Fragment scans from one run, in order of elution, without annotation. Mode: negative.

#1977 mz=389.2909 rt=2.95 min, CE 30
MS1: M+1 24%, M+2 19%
{71.8760, 40} {73.3416, 49} {78.1612, 53} {147.4920, 43} {215.4054, 43} {218.7741, 100} {287.4546, 45}

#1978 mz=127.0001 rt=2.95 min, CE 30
{105.3713, 89} {109.0856, 99} {118.0657, 100}

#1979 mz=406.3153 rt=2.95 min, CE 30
{70.0952, 44} {88.9303, 46} {125.0753, 41} {152.8091, 42} {218.1011, 57} {218.1207, 100} {287.9039, 52}

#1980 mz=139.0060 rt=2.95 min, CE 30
{77.9367, 7} {96.9590, 100} {115.9197, 8} {139.0058, 42}

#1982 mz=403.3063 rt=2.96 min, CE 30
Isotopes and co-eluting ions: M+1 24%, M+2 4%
{212.5523, 53} {217.6129, 100} {217.6350, 77} {330.1573, 50} {374.3818, 55} {378.1753, 47}

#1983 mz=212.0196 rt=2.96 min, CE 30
{92.0493, 34} {134.0268, 6} {136.0426, 27} {141.0003, 33} {146.0965, 48} {148.1121, 100} {156.0115, 24}

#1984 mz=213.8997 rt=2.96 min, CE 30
{92.0493, 29} {138.0381, 24} {142.9961, 28} {146.0965, 44} {148.1123, 100} {150.1191, 12} {158.0067, 21}

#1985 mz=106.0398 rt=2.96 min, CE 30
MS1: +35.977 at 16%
{103.1556, 3} {106.0398, 100}

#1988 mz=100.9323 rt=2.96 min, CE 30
{99.9246, 53} {100.9324, 100}

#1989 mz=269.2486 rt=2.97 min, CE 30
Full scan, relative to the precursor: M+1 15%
{187.0085, 1} {220.5823, 1} {269.2485, 100}

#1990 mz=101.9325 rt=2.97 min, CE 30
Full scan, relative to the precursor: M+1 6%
{96.9141, 3} {101.9326, 100}

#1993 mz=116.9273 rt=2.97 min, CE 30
{90.0086, 1} {99.9246, 23} {116.9272, 100}

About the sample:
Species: Homo sapiens
MS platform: Thermo Q Exactive HF hybrid Orbitrap
Genotype: wild type
Material: iPSC-derived cardiomyocytes
Time: 12 days
Treatment: fatty acid supplementation
Method: reversed phase C18, negative mode
Mass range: lowmz
Title: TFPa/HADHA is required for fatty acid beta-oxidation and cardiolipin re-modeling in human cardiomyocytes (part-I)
